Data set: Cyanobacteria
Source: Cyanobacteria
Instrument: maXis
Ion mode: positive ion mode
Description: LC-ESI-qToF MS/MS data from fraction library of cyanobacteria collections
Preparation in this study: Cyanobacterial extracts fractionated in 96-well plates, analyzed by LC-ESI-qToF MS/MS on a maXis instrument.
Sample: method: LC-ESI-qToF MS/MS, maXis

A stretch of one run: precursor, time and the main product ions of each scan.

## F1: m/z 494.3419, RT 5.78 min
strong (>30%): 144.0857 177.0885 203.0628 226.9523 288.8835 288.9223 315.8150 317.1530 324.1256 365.1234 407.1875 436.1646 442.1919 463.1825

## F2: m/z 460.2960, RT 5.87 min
strong (>30%): 179.0079 232.9437 262.8936 332.2681 366.8283 373.1548 375.4607 376.9079 386.3572 409.1408 418.1082 424.2853 425.5089 454.8947

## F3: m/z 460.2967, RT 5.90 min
strong (>30%): 107.0455 128.9540 229.1148 249.8420 301.1793 332.1430 415.2325 422.9883 424.2798 425.2833 435.7237 442.2564 447.2162 457.1423

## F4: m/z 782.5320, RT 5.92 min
strong (>30%): 126.1361 196.8781 455.1915 505.6645 513.0922 576.3245 582.8872 585.1232 686.6989 692.8968 697.9971 703.7758 719.3110 730.2656

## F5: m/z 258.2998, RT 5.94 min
strong (>30%): 219.0981 256.2634 256.3001
medium (5-30%): 58.9009 111.0850 111.9275 129.9909 189.1621 196.9032 215.0349 215.1954 220.1064 230.9617 237.9475

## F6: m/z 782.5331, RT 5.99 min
strong (>30%): 302.1687 304.1769 390.1945 404.2184 405.2151 408.2065 612.3492 660.3583 661.3505 679.4390 680.4293 681.4510 686.4149 708.4517

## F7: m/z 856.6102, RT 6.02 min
strong (>30%): 128.9562 226.9513 291.2313 383.1798 399.7131 447.2748 575.3503 675.9892 690.4244 719.8658 760.4819 770.0615 793.2025 795.7655

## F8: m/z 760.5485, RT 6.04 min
strong (>30%): 194.1127 220.1671 226.9498 228.1594 283.1990 295.1959 325.2090 438.2975
medium (5-30%): 161.0040 236.2012 297.2223 364.1842 410.2951 758.4734

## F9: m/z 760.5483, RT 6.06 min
strong (>30%): 166.1196 194.1177 212.1260 220.1702 228.1599 234.1846 248.1631 297.2136 325.2104 438.2941 732.4866 758.4698
medium (5-30%): 183.1471 411.3029

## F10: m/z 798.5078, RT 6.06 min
strong (>30%): 305.9284 335.1647 388.8796 420.1917 509.0974 526.7982 636.0989 672.2333 683.2616 685.3534 690.3657 693.2369 732.7138 796.4745

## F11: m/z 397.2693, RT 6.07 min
strong (>30%): 203.1163 211.0993 220.1696 249.0877 267.1042 281.0835 324.6696 335.1647 353.1779 357.1518 365.1872 394.2414 395.3016 395.3412

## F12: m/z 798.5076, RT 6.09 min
strong (>30%): 226.9511 257.1470 270.9715 420.1848 437.8692 441.8837 449.0903 537.6266 551.2762 592.9073 677.3245 739.1913 795.4736 796.4813

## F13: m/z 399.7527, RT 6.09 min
strong (>30%): 189.0617 192.0638 195.0313 221.1673 249.0862 267.1016 271.1517 286.2073 316.1539 316.6565 317.1495 335.1617 371.7106 397.7411

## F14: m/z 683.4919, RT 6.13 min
strong (>30%): 119.0234 153.1049 200.1046 226.9603 301.2137 385.0869 393.1155 424.9157 507.1466 533.3034 567.8438 575.1739 597.3087 681.4583

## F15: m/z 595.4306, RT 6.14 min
strong (>30%): 107.9677 142.0577 159.0407 214.1459 226.9543 277.1709 301.1343 330.8766 331.1734 404.8174 440.8221 513.8000 542.2828 570.1029

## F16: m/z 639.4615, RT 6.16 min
strong (>30%): 171.0816 273.9405 308.1982 347.1748 391.2019 468.7651 488.8706 506.1654 527.7805 540.0283 545.1590 554.3075 559.0256 596.8916

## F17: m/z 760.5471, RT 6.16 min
strong (>30%): 121.1032 212.1262 220.1685 297.2135 404.2088 758.4644
medium (5-30%): 228.1593 288.9200 295.2027 298.2236 325.2059 438.2954 449.9297 499.2950

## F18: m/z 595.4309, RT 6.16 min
strong (>30%): 171.0608 203.1162 221.0756 227.1251 235.1381 301.1410 305.9214 317.1700 332.0827 348.1654 369.1294 392.1707 455.8749 525.2830

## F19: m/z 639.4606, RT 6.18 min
strong (>30%): 98.0370 150.0915 171.0661 218.0918 226.9469 288.9173 315.1959 371.1645 395.3611 446.1142 451.5521 486.8623 595.7160 596.8433

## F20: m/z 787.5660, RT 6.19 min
strong (>30%): 783.4702 784.4750
medium (5-30%): 785.4759
weak (<5%): 288.1580 404.2117 405.2194 406.2157 423.2213 504.2642 604.3528 661.3611 680.4551 739.7921 782.4661

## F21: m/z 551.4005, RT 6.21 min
strong (>30%): 141.0539 168.9336 170.0942 214.1109 236.9235 257.1662 304.8437 323.8959 324.7200 387.0339 399.7197 424.9137 465.2433 465.2781

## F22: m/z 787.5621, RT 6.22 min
strong (>30%): 783.4701 784.4734
medium (5-30%): 785.4775
weak (<5%): 288.1548 301.1910 404.2165 405.2160 406.2195 613.3558 646.3598 661.3669 680.4451 727.4429 782.4697

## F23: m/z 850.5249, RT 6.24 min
strong (>30%): 782.4699 783.4700 784.4643
medium (5-30%): 155.1080 404.2215 549.2969 553.2961 697.4411 709.3964 804.4409 805.4470 805.6973 806.4530 846.4757

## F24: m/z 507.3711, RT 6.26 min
strong (>30%): 140.0277 142.0566 210.1117 371.1593 381.1872 399.7157 402.2191 402.8977 421.2180 440.8761 441.7121 484.2095 504.3004 505.6541

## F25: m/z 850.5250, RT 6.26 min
strong (>30%): 782.4665 783.4685 784.4610
medium (5-30%): 220.9276 361.9887 601.3917 698.4575 713.8243 781.1327 782.5793 783.6058 794.4523 804.4587 805.4466

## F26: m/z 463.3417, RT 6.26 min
strong (>30%): 161.0897 256.9076 324.9134 337.1602 337.2076 377.1962 378.1909 399.7269 407.6966 414.1542 414.9239 428.6745 429.2904 434.2901

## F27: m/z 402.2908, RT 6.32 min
strong (>30%): 399.7201 400.2197 400.7234
medium (5-30%): 194.1184 249.0919 285.1147 314.6737 339.1640 348.7104 371.7035 392.7231
weak (<5%): 152.1071 276.1353 317.1812

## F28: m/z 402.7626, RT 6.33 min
strong (>30%): 399.7205 400.2206 400.7203
medium (5-30%): 121.1013 176.1498 210.1469 235.0825 253.0871 295.0919 310.1042 332.1692 362.1700 375.2547 401.2208

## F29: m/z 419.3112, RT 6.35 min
strong (>30%): 264.1047 288.9406 293.1293 302.1193 303.9690 315.1007 330.6849 349.2209 353.3231 363.7288 372.1867 388.7112 399.7177 412.6658

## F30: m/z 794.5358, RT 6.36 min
strong (>30%): 220.9397 243.9424 315.9313 367.2589 406.1787 449.7993 520.2337 538.2685 555.6909 597.9135 611.8356 656.9481 688.4940 721.4581

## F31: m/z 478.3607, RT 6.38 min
strong (>30%): 244.1630 303.1022 306.2036 341.8936 345.8971 351.1384 408.9151 434.2565 439.6531 448.1759 449.2790 456.2151 458.2275 475.3339

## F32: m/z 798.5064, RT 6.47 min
strong (>30%): 796.4825
weak (<5%): 226.9478 304.1916 329.2353 404.2098 406.1715 424.9012 611.8647 658.3927 675.3796 676.3394 739.4421 794.4642 796.6110

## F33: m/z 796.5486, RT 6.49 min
strong (>30%): 226.9535 302.1812 360.8917 404.2126 405.2272 407.1786 480.8658 580.2764 676.3214 695.4340 702.8255 725.4642 794.4660 794.5477

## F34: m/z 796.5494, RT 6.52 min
strong (>30%): 404.2139 693.4577 739.4562 794.4670
medium (5-30%): 339.0484 402.1955 535.3365 567.3130 658.3812 659.3799 674.3752 675.3770 754.0506 784.4849

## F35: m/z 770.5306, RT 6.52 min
strong (>30%): 206.1849 234.1903 253.1532 263.1452 325.2089 333.1753 375.2601 390.1966 498.9087 521.2862 627.9258 646.3122 646.3466 667.4395

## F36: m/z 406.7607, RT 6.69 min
strong (>30%): 121.1021 126.0221 167.1316 183.1445 234.1852 263.1096 280.1382 321.1479 326.1378 349.1754 355.2170 368.1974 404.7049 405.1618

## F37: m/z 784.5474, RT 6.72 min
strong (>30%): 782.4669
medium (5-30%): 228.1577 313.6996 333.1713 376.1814 400.2271 401.2314 405.2254 420.2217 490.2704 608.5172 645.3658 660.3757 679.4334

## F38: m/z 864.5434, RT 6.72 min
strong (>30%): 796.4827 797.4854
medium (5-30%): 798.4890 818.4640 819.4645
weak (<5%): 273.1183 566.3181 569.3311 615.4055 712.4622 723.4087 799.4999 820.4536 821.5032

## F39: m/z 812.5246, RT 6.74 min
strong (>30%): 263.1966 290.1185 318.1417 376.2741 420.1884 436.1969 451.2898 674.3552 755.4165 796.4932 801.4388 803.4510 803.8910 809.4667

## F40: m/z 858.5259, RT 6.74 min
strong (>30%): 563.3112 631.3728 716.3899 796.4818 812.4529
medium (5-30%): 353.1729 371.1843 420.1842 465.2358 564.3159 632.3762 633.3784 717.3931 818.4620

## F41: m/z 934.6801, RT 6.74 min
strong (>30%): 182.1166 796.4824 797.4839
medium (5-30%): 172.1320 183.1222 200.1214 404.2248 479.3399 485.3091 604.3427 753.4921 754.4846 798.4879 799.4908

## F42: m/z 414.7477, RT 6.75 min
strong (>30%): 121.1019 140.0183 234.1821 237.0659 297.1044 363.2025 363.7004 367.1941 375.2640 378.1942
medium (5-30%): 340.0858 377.1914 390.1794 412.2330

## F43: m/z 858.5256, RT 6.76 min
strong (>30%): 563.3099 564.3145 631.3693 716.3892 796.4843 813.4553
medium (5-30%): 353.1753 371.1837 438.1945 533.3011 632.3719 649.3847 812.4482 818.4736

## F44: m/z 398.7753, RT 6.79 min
strong (>30%): 212.1263 213.1397 234.1843 280.1399 308.1600 356.2293 370.2308 384.7429
medium (5-30%): 93.0716 97.0641 235.1853 262.1837 308.2084 328.7080

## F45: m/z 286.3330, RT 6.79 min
strong (>30%): 111.1142 130.9635 151.1438 191.0832 224.2522 229.0947 243.1625 267.2338 284.2901 284.3301

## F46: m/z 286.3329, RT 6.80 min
strong (>30%): 68.9905 124.0994 173.0338 230.0973 240.7516 254.8482 268.2993 278.7430 284.2937 284.3278 284.3553

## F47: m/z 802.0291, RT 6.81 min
strong (>30%): 798.4882 799.4901
medium (5-30%): 797.4869 800.4944
weak (<5%): 796.4812

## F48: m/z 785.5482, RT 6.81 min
strong (>30%): 399.2347 746.5078 774.4996 782.4583
medium (5-30%): 212.1228 262.1838 325.2119 356.2196 368.2390 400.2499 438.2903 513.3265 661.4095 783.4891

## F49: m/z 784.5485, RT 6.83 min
strong (>30%): 267.0976 283.1724 304.6837 305.1842 306.6807 347.7276 356.2312 370.2270 372.2172 406.1876 422.2094 682.5441 780.4984 782.4906

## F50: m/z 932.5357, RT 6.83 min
strong (>30%): 796.4841 797.4840
medium (5-30%): 152.0725 157.0969 182.1183 406.0954 694.4950 753.4989 796.3943 798.4872 799.5041 817.4197 838.1891 884.4224

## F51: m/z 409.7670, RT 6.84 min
strong (>30%): 406.7270 407.2288 407.7317
medium (5-30%): 234.1820 249.0895 335.1688 353.1749 355.7180 376.1913 408.2298
weak (<5%): 267.1005 355.2122 363.1617 406.2409

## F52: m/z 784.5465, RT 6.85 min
strong (>30%): 194.1321 378.2066 408.2475 674.3658 782.4692
medium (5-30%): 234.1933 264.1498 267.1529 407.2350 509.8656 619.3590 662.3700 719.8926 771.0502

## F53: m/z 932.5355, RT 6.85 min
strong (>30%): 796.4840 797.4861
medium (5-30%): 226.9513 258.1467 366.9156 464.1714 563.3529 568.2847 633.4020 685.6824 782.5240 797.5853 798.4840 929.6751

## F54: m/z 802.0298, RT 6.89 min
strong (>30%): 798.4898 799.4892
medium (5-30%): 797.4836 800.4882
weak (<5%): 347.1906 405.2109 414.7180 415.2257 796.4771 797.3260 798.6179 798.8718

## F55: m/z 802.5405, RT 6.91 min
strong (>30%): 798.4875 799.4908
medium (5-30%): 800.4864
weak (<5%): 363.2046 378.1829 514.3360 629.3859 650.7751 676.3668 724.4312 796.4792 797.4799 797.5345 799.5953

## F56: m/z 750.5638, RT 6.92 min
strong (>30%): 194.1169 210.1824 212.1246 228.1579 238.1775 297.2143 325.2136 438.2983 513.3264 722.5030
medium (5-30%): 225.1580 307.2088 351.3730 382.2285

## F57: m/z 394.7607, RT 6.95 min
strong (>30%): 132.9866 216.0894 242.1307 250.0978 263.7845 303.1229 303.1645 335.1642 352.7397 366.2147 366.7083 371.1623 376.1840 381.1684

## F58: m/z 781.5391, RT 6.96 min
strong (>30%): 394.7278 404.2130 750.5032 777.5027
medium (5-30%): 235.1962 395.2385 396.7233 400.7282 406.7292 483.8201 521.2551 762.5319 763.5079 778.5082

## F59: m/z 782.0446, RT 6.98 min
strong (>30%): 68.0451 297.2211 376.1855 403.2294 406.7222 407.2293 438.2951 575.0495 590.9418 659.4490 727.4788 736.0623 753.1542 763.4968

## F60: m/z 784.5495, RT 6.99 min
strong (>30%): 301.1823 404.2136 405.2255 644.3497 660.3600 661.3594 681.4484 727.4609 737.7199 767.3575 782.4612
medium (5-30%): 399.7127 672.4013 783.0333
